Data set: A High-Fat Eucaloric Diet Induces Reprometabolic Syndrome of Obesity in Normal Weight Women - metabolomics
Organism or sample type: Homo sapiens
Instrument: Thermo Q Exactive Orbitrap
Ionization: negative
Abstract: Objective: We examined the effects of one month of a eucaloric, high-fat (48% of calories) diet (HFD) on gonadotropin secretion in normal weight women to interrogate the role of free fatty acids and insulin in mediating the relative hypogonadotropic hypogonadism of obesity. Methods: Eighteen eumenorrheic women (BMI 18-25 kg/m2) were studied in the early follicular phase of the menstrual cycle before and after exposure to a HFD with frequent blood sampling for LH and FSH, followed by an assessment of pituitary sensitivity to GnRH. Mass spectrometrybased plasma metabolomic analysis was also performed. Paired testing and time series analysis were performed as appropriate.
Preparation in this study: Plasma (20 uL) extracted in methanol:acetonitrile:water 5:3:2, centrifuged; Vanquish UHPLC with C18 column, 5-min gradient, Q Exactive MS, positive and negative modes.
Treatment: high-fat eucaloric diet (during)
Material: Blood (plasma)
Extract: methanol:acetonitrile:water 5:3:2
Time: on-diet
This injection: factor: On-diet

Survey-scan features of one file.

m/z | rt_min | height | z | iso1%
253.145 | 1.90 | 7.3e4 | - | -
215.165 | 1.90 | 6.2e4 | - | -
690.364 | 1.90 | 6.1e4 | - | -
736.368 | 1.90 | 5.0e4 | - | -
678.363 | 1.90 | 4.7e4 | - | -
291.200 | 1.91 | 3.0e5 | 1 | 24
165.040 | 1.91 | 2.9e5 | - | -
211.046 | 1.91 | 2.4e5 | - | -
524.300 | 1.91 | 2.1e5 | 1 | 25
248.080 | 1.91 | 2.1e5 | 2 | 33
225.062 | 1.91 | 1.3e5 | - | -
223.028 | 1.91 | 9.5e4 | - | -
379.156 | 1.91 | 6.8e4 | - | -
718.358 | 1.91 | 6.1e4 | - | -
612.315 | 1.91 | 5.0e4 | - | -
345.156 | 1.91 | 4.4e4 | - | -
421.187 | 1.91 | 1.4e5 | - | -
134.972 | 1.91 | 7.3e4 | - | -
129.029 | 1.91 | 5.8e4 | - | -
165.055 | 1.91 | 5.4e4 | - | -
218.950 | 1.91 | 5.2e4 | - | -
155.045 | 1.91 | 4.7e4 | - | -
241.181 | 1.91 | 4.4e4 | - | -
116.962 | 1.91 | 4.2e4 | - | -
353.201 | 1.92 | 3.1e5 | - | -
165.018 | 1.92 | 5.1e4 | - | -
291.145 | 1.93 | 1.5e5 | - | -
397.227 | 1.93 | 1.4e5 | - | -
253.093 | 1.93 | 8.8e4 | - | -
97.028 | 1.93 | 5.1e4 | - | -
96.976 | 1.93 | 4.7e4 | - | -
305.161 | 1.93 | 4.4e4 | - | -
153.055 | 1.93 | 3.5e4 | - | -
243.160 | 1.93 | 3.5e5 | 1 | 15
138.019 | 1.93 | 2.9e5 | - | -
115.919 | 1.93 | 2.4e5 | - | -
156.066 | 1.93 | 1.0e5 | - | -
305.033 | 1.93 | 9.2e4 | - | -
323.190 | 1.93 | 7.1e4 | - | -
73.028 | 1.94 | 1.0e5 | - | -
155.107 | 1.94 | 3.5e4 | - | -
208.105 | 1.94 | 2.5e5 | - | -
222.121 | 1.94 | 1.8e5 | - | -
704.379 | 1.94 | 1.4e5 | - | -
151.039 | 1.94 | 1.3e5 | - | -
349.203 | 1.94 | 1.2e5 | - | -
183.102 | 1.94 | 1.2e5 | - | -
261.026 | 1.94 | 1.1e5 | - | -
305.216 | 1.94 | 1.0e5 | - | -
279.124 | 1.94 | 1.0e5 | - | -
205.107 | 1.94 | 7.4e4 | - | -
108.005 | 1.94 | 4.7e4 | - | -
150.030 | 1.94 | 3.9e4 | - | -
735.415 | 1.94 | 3.9e4 | - | -
183.066 | 1.94 | 3.7e4 | - | -
594.342 | 1.95 | 9.3e4 | - | -
162.099 | 1.95 | 7.3e4 | - | -
299.260 | 1.95 | 7.1e4 | - | -
744.410 | 1.95 | 5.8e4 | - | -
479.138 | 1.95 | 5.6e4 | - | -
295.086 | 1.95 | 5.2e4 | - | -
306.991 | 1.95 | 5.0e4 | - | -
804.568 | 1.95 | 4.8e4 | - | -
858.527 | 1.95 | 4.7e4 | - | -
107.037 | 1.95 | 4.1e4 | - | -
87.839 | 1.95 | 3.7e4 | - | -
169.159 | 1.95 | 3.7e4 | - | -
111.055 | 1.95 | 3.6e4 | - | -
407.208 | 1.95 | 3.1e5 | - | -
209.102 | 1.95 | 2.0e5 | - | -
405.192 | 1.95 | 9.4e4 | - | -
251.113 | 1.95 | 8.4e4 | - | -
255.160 | 1.95 | 8.2e4 | - | -
284.104 | 1.95 | 7.7e4 | - | -
327.145 | 1.95 | 5.5e4 | - | -
857.677 | 1.95 | 4.9e4 | - | -
99.007 | 1.95 | 4.6e4 | - | -
122.024 | 1.95 | 4.6e4 | - | -
449.130 | 1.95 | 4.2e4 | - | -
115.006 | 1.95 | 3.8e4 | - | -
525.202 | 1.95 | 3.6e4 | - | -
748.569 | 1.96 | 1.1e5 | - | -
307.195 | 1.96 | 1.1e5 | - | -
580.326 | 1.96 | 1.1e5 | - | -
273.135 | 1.96 | 7.4e4 | - | -
900.482 | 1.96 | 5.4e4 | - | -
303.200 | 1.96 | 5.0e4 | - | -
189.058 | 1.96 | 4.0e4 | - | -
99.044 | 1.96 | 3.7e4 | - | -
688.384 | 1.96 | 3.7e4 | - | -
101.034 | 1.96 | 3.2e4 | - | -
337.206 | 1.97 | 1.3e5 | - | -
620.357 | 1.97 | 7.9e4 | - | -
335.224 | 1.97 | 5.8e4 | - | -
632.321 | 1.97 | 5.3e4 | - | -
329.234 | 1.97 | 5.2e4 | - | -
163.096 | 1.97 | 4.9e4 | - | -
150.001 | 1.97 | 2.2e5 | - | -
297.120 | 1.97 | 1.2e5 | - | -
329.161 | 1.97 | 7.2e4 | - | -
